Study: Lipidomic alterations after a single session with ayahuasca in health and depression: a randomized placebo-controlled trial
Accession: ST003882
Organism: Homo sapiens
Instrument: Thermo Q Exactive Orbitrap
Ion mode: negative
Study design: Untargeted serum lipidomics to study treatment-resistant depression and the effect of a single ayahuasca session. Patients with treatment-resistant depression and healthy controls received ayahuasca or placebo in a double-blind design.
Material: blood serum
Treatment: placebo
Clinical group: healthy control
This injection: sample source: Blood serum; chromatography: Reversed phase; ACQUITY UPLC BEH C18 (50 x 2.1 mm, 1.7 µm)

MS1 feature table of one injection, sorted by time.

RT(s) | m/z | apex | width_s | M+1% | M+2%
797 | 616.3252 | 1.9e5 | 5 | - | -
798 | 250.9814 | 2.5e5 | 8 | - | -
798 | 402.9972 | 2.3e5 | 11 | - | -
798 | 172.1424 | 2.2e5 | 10 | - | -
798 | 455.0137 | 2.2e5 | 11 | - | -
799 | 169.0506 | 3.8e5 | 20 | - | -
799 | 489.2479 | 3.4e5 | 9 | - | -
799 | 866.5915 | 2.6e5 | 5 | - | -
799 | 264.1606 | 2.4e5 | 8 | - | -
799 | 197.0820 | 1.9e5 | 7 | - | -
799 | 283.1552 | 1.8e5 | 9 | - | -
799 | 309.0317 | 4.3e5 | 24 | - | -
799 | 208.9348 | 3.8e5 | 14 | - | -
799 | 205.9619 | 3.4e5 | 13 | - | -
799 | 314.9278 | 3.1e5 | 9 | - | -
799 | 396.9307 | 2.6e5 | 11 | - | -
800 | 613.0018 | 4.1e5 | 12 | - | -
800 | 678.9558 | 3.8e5 | 7 | - | -
800 | 342.9489 | 3.5e5 | 15 | - | -
800 | 383.0142 | 3.1e5 | 19 | - | -
800 | 153.0920 | 2.1e5 | 5 | - | -
800 | 458.9572 | 2.0e5 | 6 | - | -
800 | 543.2836 | 2.0e5 | 5 | - | -
800 | 216.9827 | 1.8e5 | 7 | - | -
801 | 434.9320 | 4.6e5 | 16 | - | -
801 | 361.9894 | 4.0e5 | 17 | - | -
801 | 209.0043 | 3.4e5 | 16 | - | -
801 | 412.8960 | 2.9e5 | 9 | - | -
801 | 674.9236 | 2.6e5 | 8 | - | -
801 | 412.9501 | 2.6e5 | 11 | - | -
801 | 260.9813 | 2.4e5 | 8 | - | -
801 | 375.2935 | 2.0e5 | 6 | - | -
801 | 424.9523 | 4.1e5 | 13 | - | -
801 | 216.9198 | 3.7e5 | 5 | - | -
801 | 196.9514 | 2.9e5 | 10 | - | -
801 | 386.9828 | 2.9e5 | 8 | - | -
801 | 516.9349 | 2.9e5 | 11 | - | -
801 | 433.0194 | 2.8e5 | 10 | - | -
801 | 623.9761 | 2.6e5 | 15 | - | -
801 | 387.1660 | 2.3e5 | 21 | - | -
801 | 592.9698 | 1.8e5 | 4 | - | -
801 | 520.0322 | 1.8e5 | 7 | - | -
802 | 351.0160 | 3.0e5 | 11 | - | -
802 | 122.0612 | 2.6e5 | 9 | - | -
802 | 301.1292 | 2.4e5 | 6 | - | -
802 | 317.1967 | 2.4e5 | 4 | - | -
802 | 188.0104 | 2.4e5 | 9 | - | -
802 | 692.9977 | 2.0e5 | 13 | - | -
802 | 336.9319 | 1.8e5 | 9 | - | -
803 | 552.9700 | 3.8e5 | 11 | - | -
803 | 492.9617 | 3.6e5 | 15 | - | -
803 | 183.0330 | 3.5e5 | 13 | - | -
803 | 256.9459 | 3.2e5 | 12 | - | -
803 | 510.9176 | 3.0e5 | 14 | - | -
803 | 188.9718 | 3.0e5 | 10 | - | -
803 | 510.9669 | 2.8e5 | 9 | - | -
803 | 376.9871 | 2.8e5 | 4 | - | -
803 | 592.9206 | 2.8e5 | 8 | - | -
803 | 173.9574 | 2.7e5 | 5 | - | -
803 | 560.9885 | 2.6e5 | 16 | - | -
803 | 785.0073 | 1.7e5 | 11 | - | -
804 | 498.9662 | 4.2e5 | 6 | - | -
804 | 509.0051 | 4.1e5 | 7 | - | -
804 | 129.9757 | 4.1e5 | 14 | - | -
804 | 688.9886 | 3.8e5 | 13 | - | -
804 | 189.0073 | 3.5e5 | 11 | - | -
804 | 361.9797 | 3.3e5 | 14 | - | -
804 | 260.9460 | 3.0e5 | 8 | - | -
804 | 206.9803 | 2.7e5 | 22 | - | -
804 | 255.9489 | 2.7e5 | 10 | - | -
804 | 419.2287 | 1.9e5 | 22 | - | -
804 | 328.8844 | 1.9e5 | 12 | - | -
804 | 416.9741 | 4.1e5 | 13 | - | -
804 | 584.9911 | 3.4e5 | 4 | - | -
804 | 301.0021 | 2.6e5 | 20 | - | -
804 | 198.1135 | 2.5e5 | 15 | - | -
805 | 385.0020 | 3.3e5 | 21 | - | -
805 | 464.9692 | 2.6e5 | 4 | - | -
805 | 516.9516 | 2.4e5 | 9 | - | -
805 | 418.9350 | 2.3e5 | 8 | - | -
805 | 330.9472 | 1.8e5 | 6 | - | -
806 | 580.9691 | 4.5e5 | 10 | - | -
806 | 217.0903 | 4.1e5 | 15 | - | -
806 | 193.9619 | 3.8e5 | 31 | - | -
806 | 258.9841 | 3.5e5 | 22 | - | -
806 | 366.0335 | 3.2e5 | 16 | - | -
806 | 750.9093 | 2.8e5 | 11 | - | -
806 | 636.9750 | 2.5e5 | 15 | - | -
806 | 380.0049 | 2.5e5 | 8 | - | -
806 | 617.9583 | 2.3e5 | 6 | - | -
806 | 610.9954 | 4.6e5 | 6 | - | -
806 | 590.9388 | 4.5e5 | 9 | - | -
806 | 141.0239 | 4.3e5 | 15 | - | -
806 | 157.0355 | 4.0e5 | 20 | - | -
806 | 219.9990 | 3.8e5 | 17 | - | -
806 | 336.9665 | 3.4e5 | 14 | - | -
806 | 738.9596 | 3.0e5 | 13 | - | -
806 | 832.9128 | 2.8e5 | 12 | - | -
806 | 367.0288 | 2.6e5 | 9 | - | -
806 | 276.9312 | 2.4e5 | 4 | - | -
